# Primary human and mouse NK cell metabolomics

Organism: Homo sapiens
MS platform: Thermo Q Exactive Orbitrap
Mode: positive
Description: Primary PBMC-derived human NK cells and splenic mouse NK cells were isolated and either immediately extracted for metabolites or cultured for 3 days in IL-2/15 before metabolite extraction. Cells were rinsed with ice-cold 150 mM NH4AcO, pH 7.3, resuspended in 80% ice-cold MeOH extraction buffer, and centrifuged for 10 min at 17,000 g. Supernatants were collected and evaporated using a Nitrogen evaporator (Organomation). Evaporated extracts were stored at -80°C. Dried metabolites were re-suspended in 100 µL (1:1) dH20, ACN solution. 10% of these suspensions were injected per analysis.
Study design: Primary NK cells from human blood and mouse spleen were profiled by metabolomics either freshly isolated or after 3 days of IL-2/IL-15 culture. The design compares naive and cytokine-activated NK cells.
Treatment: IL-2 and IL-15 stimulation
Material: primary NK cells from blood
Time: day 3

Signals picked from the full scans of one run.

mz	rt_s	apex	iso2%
415.211	505	2.5e4	-
211.169	505	2.5e4	-
111.044	505	2.4e4	-
171.076	505	2.3e4	-
112.076	505	2.3e4	-
336.325	505	2.2e4	-
154.086	505	2.2e4	-
124.040	505	2.1e4	-
220.132	505	1.9e4	-
187.126	505	1.9e4	-
143.030	505	1.8e4	-
366.372	505	1.7e4	-
252.107	505	1.6e4	-
91.055	505	1.6e4	-
111.081	505	1.5e4	-
318.129	505	1.5e4	-
169.122	505	1.2e4	-
212.105	509	1.2e5	-
145.049	509	1.2e5	-
489.114	509	1.2e5	-
368.135	509	8.5e4	-
319.304	509	8.3e4	-
226.180	509	7.8e4	-
85.534	509	7.6e4	-
691.256	509	7.5e4	-
383.217	509	7.0e4	-
85.029	509	5.8e4	-
446.112	509	5.0e4	-
127.039	509	5.0e4	-
399.630	509	5.0e4	-
112.051	509	4.4e4	-
212.108	509	4.4e4	-
91.029	509	4.1e4	-
193.133	509	3.7e4	-
100.022	509	3.7e4	-
244.190	509	3.5e4	-
340.348	509	3.3e4	-
313.175	509	3.2e4	-
331.988	509	2.9e4	-
73.028	509	2.8e4	-
885.328	509	2.6e4	-
156.065	509	2.4e4	-
283.165	509	2.2e4	-
108.045	509	2.1e4	-
140.070	509	2.1e4	-
234.185	509	1.9e4	-
109.076	509	1.8e4	-
106.086	509	1.7e4	-
208.169	509	1.7e4	-
97.065	509	1.5e4	-
123.117	509	1.3e4	-
139.050	509	1.2e4	-
364.140	512	9.5e4	-
403.083	512	8.9e4	-
342.156	512	8.4e4	-
97.029	512	8.2e4	-
284.053	512	6.5e4	-
319.705	512	4.7e4	-
115.039	512	3.1e4	-
385.072	512	3.1e4	-
321.315	512	2.5e4	-
209.154	512	2.5e4	-
191.128	512	1.2e4	-
325.042	515	1.1e5	-
123.040	515	1.1e5	-
90.092	515	9.8e4	-
151.983	515	9.3e4	-
164.067	515	5.5e4	-
191.066	515	4.7e4	-
386.102	515	4.3e4	-
195.025	515	3.2e4	-
191.143	515	2.0e4	-
125.038	515	1.9e4	-
393.285	515	1.3e4	-
149.064	515	1.3e4	-
115.095	515	1.2e4	-
119.086	515	1.1e4	-
138.055	518	7.9e4	-
214.014	518	2.5e4	-
257.149	518	2.2e4	-
139.018	518	1.9e4	-
139.112	518	1.2e4	-
169.086	518	9.6e3	-
450.004	521	1.2e5	-
235.092	521	9.4e4	-
630.069	521	8.5e4	-
262.103	521	8.1e4	-
212.086	521	7.9e4	-
472.001	521	5.7e4	-
639.123	521	5.0e4	-
468.014	521	3.4e4	-
106.050	521	2.3e4	-
303.177	521	1.9e4	-
179.048	521	1.4e4	-
172.096	521	1.3e4	-
127.112	521	1.2e4	-
141.113	521	1.2e4	-
137.096	521	1.1e4	-
150.027	521	1.1e4	-
278.086	525	1.3e5	-
